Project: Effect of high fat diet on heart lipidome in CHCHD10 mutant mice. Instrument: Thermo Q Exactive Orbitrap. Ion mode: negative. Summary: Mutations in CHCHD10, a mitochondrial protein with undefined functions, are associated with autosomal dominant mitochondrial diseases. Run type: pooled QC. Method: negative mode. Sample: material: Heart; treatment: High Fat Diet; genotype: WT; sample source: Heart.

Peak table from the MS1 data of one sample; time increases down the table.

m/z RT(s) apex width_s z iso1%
1216.7756 1223 6.9e5 20 1 27
872.6397 1223 3.5e5 12 1 43
1551.2251 1223 2.7e5 8 1 85
895.6622 1223 2.4e5 13 - -
902.5024 1223 2.0e5 11 1 70
900.5514 1223 1.7e5 11 - -
803.6589 1223 1.6e5 11 - -
1567.1840 1223 1.3e5 5 - -
1591.1857 1223 1.3e5 6 1 62
826.6412 1223 1.2e5 10 1 72
1574.1482 1223 1.1e5 9 - -
989.6599 1223 1.0e5 12 1 88
235.9258 1223 8.3e4 20 - -
865.5722 1223 3.9e5 12 - -
200.6464 1223 1.5e5 10 - -
842.6286 1223 1.3e5 14 - -
783.6350 1223 1.1e5 13 - -
1555.1269 1223 8.7e4 5 - -
740.5604 1225 3.3e5 10 1 55
1580.1358 1225 1.8e5 9 1 72
1558.1557 1226 5.0e5 8 1 86
841.5712 1226 4.1e5 10 1 45
862.5357 1226 2.6e5 14 - -
1577.2315 1226 2.6e5 10 1 71
864.5566 1226 2.3e5 18 - -
932.5345 1226 2.0e5 14 - -
876.5502 1226 1.2e5 12 - -
965.6589 1226 1.2e5 8 - -
920.6745 1226 1.2e5 8 1 51
965.5093 1226 1.1e5 7 - -
1570.1172 1226 9.5e4 7 1 81
950.5063 1226 9.4e4 7 - -
1235.7471 1226 4.0e5 26 1 80
911.6521 1226 3.8e5 26 1 59
938.5504 1226 3.6e5 14 1 57
894.6604 1226 3.4e5 15 - -
836.5379 1226 2.2e5 31 - -
886.5409 1226 2.1e5 12 - -
908.5322 1226 2.0e5 9 1 41
866.5758 1226 1.8e5 20 - -
989.5086 1226 1.3e5 11 1 70
878.5008 1226 1.3e5 11 - -
1566.1826 1226 1.0e5 11 - -
1590.1837 1226 1.0e5 13 - -
1554.1264 1226 9.9e4 13 - -
930.5245 1226 9.4e4 8 - -
887.5529 1227 4.9e5 14 1 53
1239.7797 1227 3.6e5 18 1 74
914.5509 1227 2.6e5 14 - -
1556.1379 1227 1.1e5 8 - -
810.5290 1227 9.6e4 16 - -
868.6439 1229 6.2e5 10 1 43
863.5532 1229 4.6e5 14 - -
1368.1173 1229 4.4e5 8 1 118
934.6558 1229 1.4e5 11 1 66
955.5394 1229 1.1e5 10 - -
741.4187 1229 8.8e4 9 - -
1344.1176 1230 4.7e5 8 1 100
654.5697 1230 1.4e5 5 - -
692.4487 1230 1.3e5 7 - -
610.9405 1230 8.8e4 7 - -
1006.5374 1230 8.5e4 8 - -
751.6211 1231 2.4e5 9 1 57
740.4168 1231 1.0e5 9 - -
931.5389 1231 1.0e5 6 - -
982.5382 1231 9.8e4 8 - -
820.6277 1231 8.4e4 7 - -
890.7273 1232 2.1e5 9 1 59
915.5535 1232 1.9e5 14 - -
876.7152 1232 1.7e5 7 1 68
742.4163 1232 1.4e5 6 - -
709.4583 1232 1.3e5 9 - -
858.7193 1232 1.3e5 4 - -
689.4010 1232 1.1e5 7 - -
739.4186 1232 1.0e5 5 - -
1263.7786 1232 9.8e4 13 1 78
904.7437 1232 9.3e4 10 1 84
820.5860 1233 7.6e5 9 1 59
736.5667 1233 1.6e5 10 1 38
838.6355 1233 9.6e4 5 - -
968.5834 1233 8.8e4 11 - -
662.5131 1233 8.4e4 9 - -
1016.7259 1234 4.1e5 9 1 61
595.5430 1234 2.0e5 10 1 31
249.9778 1234 1.2e5 49 - -
848.5779 1235 6.7e5 10 1 53
762.6033 1235 4.6e5 10 1 41
712.5657 1235 2.2e5 9 1 49
870.6568 1235 2.2e5 9 1 47
1321.3273 1235 1.6e5 9 - -
843.5897 1235 1.3e5 10 1 33
758.5707 1236 5.2e5 12 1 55
872.5746 1236 5.1e5 26 1 58
889.5686 1236 2.4e5 10 1 50
1322.3298 1236 2.3e5 9 1 108
916.5652 1236 1.9e5 9 1 48
867.5855 1236 1.5e5 10 - -
652.5445 1236 1.4e5 9 - -
790.5755 1236 1.2e5 7 1 62
1339.3156 1236 1.0e5 9 1 79
826.5615 1236 9.7e4 9 - -
662.5732 1237 5.7e5 12 1 41
788.6174 1237 1.4e5 11 1 54
940.5657 1237 9.5e4 10 1 59
590.5503 1238 4.7e5 9 1 47
797.5897 1238 3.9e5 8 1 34
679.5631 1238 3.5e5 12 1 48
777.6368 1238 1.6e5 8 - -
813.5407 1238 1.3e5 8 - -
1007.6993 1238 1.2e5 9 1 68
689.0052 1238 1.1e5 16 - -
1396.1471 1238 1.1e5 8 - -
1058.6976 1238 9.9e4 7 - -
735.4747 1238 8.4e4 6 - -
928.6265 1240 5.4e5 11 1 60
822.6032 1240 4.8e5 11 1 60
877.6287 1240 3.7e5 11 1 47
770.5325 1240 2.3e5 10 1 46
936.6697 1240 1.8e5 11 1 63
944.7040 1240 1.1e5 8 - -
945.6138 1240 9.1e4 7 - -
996.6154 1240 8.4e4 8 - -
980.6800 1240 8.3e4 7 - -
1371.1331 1241 1.6e5 18 1 72
1383.8722 1243 7.8e5 10 1 78
688.5886 1243 7.5e5 10 1 49
705.5790 1243 3.8e5 9 1 38
993.6499 1243 3.4e5 10 1 50
942.6507 1243 3.3e5 10 1 59
850.6083 1243 2.4e5 11 - -
841.5717 1243 2.4e5 11 1 65
844.6457 1243 2.3e5 6 - -
774.5810 1243 2.1e5 10 1 48
692.3400 1243 1.8e5 9 1 34
1508.1421 1243 1.5e5 7 1 127
1201.7655 1243 1.5e5 18 1 65
800.6204 1243 1.4e5 10 1 74
678.5614 1243 1.1e5 12 - -
908.5318 1243 1.0e5 9 - -
1595.2168 1243 1.0e5 7 1 79
965.6594 1243 9.1e4 9 - -
797.6485 1244 9.6e5 10 1 61
1591.2519 1244 9.1e5 7 1 95
796.5476 1244 4.6e5 11 1 48
872.6830 1244 4.5e5 10 1 51
870.6217 1244 3.6e5 14 1 45
1541.2369 1244 2.9e5 9 1 118
851.6135 1244 2.7e5 10 1 47
902.6096 1244 2.6e5 9 1 65
941.6348 1244 2.4e5 9 - -
1558.1541 1244 2.2e5 7 1 118
750.5809 1244 2.1e5 13 1 46
987.6347 1244 1.9e5 9 1 51
214.4215 1244 1.5e5 9 - -
971.6528 1244 1.4e5 9 1 63
909.6440 1244 1.4e5 12 - -
878.5022 1244 1.2e5 7 - -
819.6604 1244 1.2e5 13 1 67
824.6007 1244 1.2e5 10 - -
998.7537 1244 1.1e5 9 - -
695.5466 1244 9.2e4 20 1 67
889.6704 1244 8.5e4 10 - -
858.5214 1244 8.5e4 6 - -
910.6550 1246 3.1e5 10 1 58
650.9492 1246 1.3e5 37 - -
790.5967 1246 1.3e5 11 - -
863.6871 1247 4.3e5 10 1 66
1515.2200 1247 2.1e5 12 1 93
846.6669 1248 6.7e5 10 1 28
1565.2347 1248 4.2e5 9 1 104
453.2870 1249 1.1e5 23 - -
814.6403 1250 2.7e5 10 1 50
1381.0366 1250 1.4e5 6 2 93
976.5844 1250 1.1e5 12 1 75
832.7693 1250 9.8e4 6 - -
969.6431 1250 8.3e4 15 - -
1567.2467 1251 3.4e5 13 1 69
961.6186 1251 3.0e5 10 1 55
945.6380 1251 3.0e5 10 1 52
207.9174 1251 2.6e5 9 - -
1517.2315 1251 1.6e5 8 1 75
979.5901 1251 1.3e5 7 1 68
208.1682 1251 1.2e5 8 - -
883.6287 1252 3.3e5 13 1 51
912.6704 1252 2.5e5 13 - -
894.6211 1252 2.3e5 12 1 56
747.5169 1252 2.0e5 4 1 71
972.7403 1252 1.8e5 12 1 60
883.6914 1252 1.8e5 9 1 75
294.1788 1252 1.0e5 27 - -
850.5587 1252 1.0e5 5 - -
988.2109 1252 9.3e4 6 - -
1394.0457 1252 8.3e4 9 2 143
704.5608 1253 4.7e5 6 1 27
917.6392 1253 3.1e5 16 - -
1137.7357 1253 1.2e5 12 1 76
967.6344 1254 5.7e5 13 1 49
915.6229 1254 3.1e5 18 - -
889.6178 1254 3.0e5 15 1 59
1018.5932 1254 1.1e5 10 1 80
798.5640 1254 1.1e5 11 1 66
843.5895 1254 1.1e5 11 - -
807.6107 1254 9.0e5 10 1 27
848.5790 1254 2.7e5 11 1 54
1541.2370 1254 2.6e5 9 1 104
816.5910 1254 1.6e5 11 1 49
870.6656 1254 1.6e5 10 1 54
1569.2587 1254 1.3e5 9 - -
601.5159 1254 1.0e5 11 - -
1035.6235 1254 8.3e4 14 - -
916.6364 1255 5.1e5 16 - -
1163.7503 1256 5.5e5 20 1 71
792.5920 1256 2.0e5 10 1 46
984.6245 1256 1.6e5 15 1 54
983.6096 1256 1.1e5 15 - -
957.6054 1256 8.3e4 11 1 50
886.6540 1256 6.7e5 26 1 61
822.5659 1256 5.3e5 10 1 53
891.6199 1256 9.6e4 16 - -
854.5922 1257 7.3e5 5 1 59
629.5479 1257 5.7e5 7 1 39
746.5134 1257 4.3e5 5 1 52
878.5930 1257 3.9e5 5 1 62
885.5493 1257 3.9e5 5 1 47
831.5958 1257 3.7e5 5 - -
880.6060 1257 2.8e5 5 1 47
768.5490 1257 2.6e5 5 - -
762.5080 1257 1.8e5 5 - -
826.5619 1257 1.5e5 5 - -
764.5231 1257 1.3e5 6 - -
857.6083 1257 1.0e5 5 - -
1241.7963 1259 2.3e5 14 1 58
839.5551 1259 2.2e5 8 - -
817.5705 1259 1.4e5 7 1 51
890.5489 1259 1.0e5 7 - -
812.5394 1259 9.2e4 10 - -
933.6291 1259 8.7e4 18 1 68
1211.7486 1260 3.1e5 20 1 71
769.6234 1260 2.7e5 10 1 50
1463.9588 1260 2.7e5 22 1 92
1031.7323 1260 1.3e5 15 1 74
1395.3460 1263 1.0e5 8 1 136
798.6026 1264 7.4e5 12 1 48
738.5352 1264 2.4e5 7 1 50
889.5688 1264 1.7e5 11 1 56
578.5502 1264 1.5e5 8 1 42
725.6057 1264 1.4e5 9 1 46
867.5903 1264 1.2e5 14 1 39
1024.7379 1264 9.5e4 9 1 78
840.5747 1265 5.0e5 10 1 57
872.5793 1265 4.0e5 10 1 48
848.6172 1265 2.7e5 9 1 42
692.5448 1265 2.3e5 9 1 50
857.5664 1265 2.2e5 9 1 40
737.5947 1265 1.8e5 8 1 55
908.5627 1265 1.1e5 8 1 51
940.5668 1265 1.0e5 9 1 61
866.5894 1265 9.1e4 19 - -
673.5737 1266 4.7e5 15 1 45
743.6080 1266 3.3e5 8 1 40
676.5888 1266 2.6e5 17 1 47
763.6098 1266 2.3e5 16 1 46
693.5790 1266 1.7e5 21 - -
708.6154 1266 1.6e5 9 1 67
824.5768 1266 1.3e5 13 1 46
831.5519 1266 1.3e5 10 - -
835.5824 1266 8.8e4 11 1 56
656.5839 1267 7.3e5 11 1 43
814.5583 1267 2.5e5 8 1 45
1005.7296 1267 2.2e5 9 1 33
646.5551 1267 2.1e5 12 1 41
907.6943 1267 1.6e5 13 1 53
1036.7514 1267 1.3e5 8 1 57
1004.7260 1269 3.5e5 9 - -
876.6809 1269 2.4e5 11 - -
928.6810 1269 1.4e5 10 1 27
563.5507 1269 1.2e5 8 1 50
822.6023 1270 6.9e5 8 1 58
1180.7939 1270 2.4e5 9 1 71
653.5833 1270 1.8e5 8 - -
844.6459 1270 2.6e5 9 - -
669.5699 1270 1.8e5 11 - -
718.5614 1270 1.4e5 9 - -
764.5518 1270 1.3e5 7 1 77
1221.7713 1270 1.1e5 11 1 79
896.6762 1270 1.1e5 8 - -
640.5443 1271 6.1e5 9 - -
792.5923 1271 1.7e5 9 1 48
922.6567 1271 1.5e5 6 1 59
871.6617 1271 2.7e5 9 1 58
742.5765 1271 1.6e5 12 1 54
865.5703 1271 1.2e5 10 - -
668.5667 1272 8.1e5 10 - -
871.6934 1272 7.0e5 10 1 54
825.6192 1272 8.9e4 12 - -
939.6811 1272 8.4e4 11 1 73
612.5569 1274 3.5e5 7 1 48
850.6640 1274 2.5e5 10 1 51
901.6624 1274 2.4e5 10 1 51
789.6258 1274 1.7e5 13 - -
945.6900 1274 9.8e4 9 - -
877.7038 1275 8.0e5 10 1 52
719.5649 1275 8.8e4 10 - -
894.6944 1275 8.5e4 8 1 51
610.5414 1275 2.0e5 13 - -
818.6288 1276 7.1e5 11 - -
896.6425 1276 3.6e5 10 1 89
820.6280 1276 3.0e5 6 - -
726.5815 1276 2.6e5 10 1 53
856.6239 1277 4.2e5 9 1 54
1049.6388 1277 1.5e5 10 1 67
947.6451 1277 1.4e5 8 1 46
920.6259 1277 1.4e5 7 - -
930.6528 1278 5.7e5 8 1 48
981.6511 1278 4.9e5 10 1 58
998.6406 1278 1.8e5 9 1 62
929.6364 1278 1.6e5 10 - -
959.6547 1278 1.4e5 8 1 69
975.6331 1278 1.2e5 8 1 75
997.6259 1278 1.0e5 9 - -
986.7552 1278 1.0e5 10 1 67
859.6298 1278 9.6e4 11 - -
785.6491 1278 4.2e5 10 1 53
903.6345 1278 2.6e5 11 1 66
782.6511 1278 1.0e5 6 1 57
1055.7324 1279 1.7e5 9 1 74
971.6205 1279 1.2e5 9 1 44
1165.7666 1280 2.6e5 22 - -
922.6946 1280 1.3e5 9 1 66
726.6276 1280 9.4e4 11 - -
819.6325 1281 3.6e5 11 - -
627.5317 1281 2.7e5 10 - -
783.6109 1281 1.9e5 9 - -
717.6004 1281 1.4e5 8 1 53
769.3964 1281 9.1e4 7 - -
700.6107 1281 8.6e4 10 1 53
891.5855 1282 1.7e5 10 1 56
898.5963 1282 1.2e5 8 1 53
636.8792 1282 1.1e5 20 - -
603.8925 1282 8.9e4 14 - -
942.5827 1282 1.3e5 9 1 53
820.6456 1283 8.6e5 10 1 53
874.5951 1283 4.7e5 9 1 56
893.6672 1283 2.2e5 8 1 72
635.8823 1283 1.6e5 21 - -
679.5080 1283 1.5e5 6 1 51
600.5120 1283 1.2e5 7 - -
768.5910 1283 1.1e5 10 - -
254.0646 1283 9.0e4 17 - -
769.3525 1283 3.3e5 5 1 33
602.8918 1283 1.9e5 19 - -
706.5277 1283 1.4e5 6 - -
771.3967 1283 1.1e5 7 1 38
888.6319 1283 9.2e4 9 - -
768.3974 1283 8.4e4 7 - -
340.2032 1284 1.4e5 17 - -
655.5084 1284 1.3e5 5 1 57
473.2827 1284 1.2e5 15 1 33
682.5298 1284 1.1e5 5 1 60
265.1480 1285 1.7e5 11 - -
1486.3565 1285 1.2e5 7 - -
713.6054 1285 9.2e4 7 - -
601.8957 1285 8.9e4 21 - -
1471.3663 1285 1.7e5 6 1 80
1469.3669 1285 1.1e5 8 - -
962.6877 1285 9.8e4 10 1 79
822.6492 1285 1.0e5 7 - -
794.4129 1285 8.4e4 8 - -
632.8864 1286 1.5e5 16 - -
1487.3571 1286 1.4e5 7 1 147
896.6794 1286 1.1e5 8 1 53
795.4128 1286 9.5e4 8 - -
1470.3674 1286 1.3e5 7 - -
782.3706 1286 8.7e4 6 1 42
797.4127 1287 1.2e5 8 - -
687.5891 1287 9.5e4 20 1 61
1057.7474 1287 8.6e4 16 - -
1139.7515 1288 2.3e5 11 - -
717.4321 1291 1.6e5 9 1 70
918.7597 1291 1.4e5 10 1 85
1173.7729 1291 1.2e5 11 1 63
790.6328 1291 1.1e5 11 - -
1018.7415 1292 6.2e5 8 1 57
1191.7817 1292 5.5e5 20 1 55
904.7443 1292 1.8e5 8 1 52
876.6113 1292 1.7e5 9 1 49
1140.7556 1292 1.7e5 9 1 58
737.4894 1292 1.5e5 8 1 54
1166.7707 1292 1.5e5 21 - -
1031.7325 1292 1.3e5 12 1 68
1222.1189 1292 1.0e5 5 1 80
893.6017 1292 9.7e4 9 1 44
1086.7288 1292 8.7e4 5 1 97
779.6506 1293 2.2e5 9 1 64
767.4493 1293 1.3e5 5 - -
768.4496 1293 1.2e5 7 1 66
764.4501 1293 1.2e5 5 - -
753.4090 1293 1.0e5 6 - -
596.5623 1293 1.0e5 7 - -
1350.1645 1293 1.0e5 7 - -
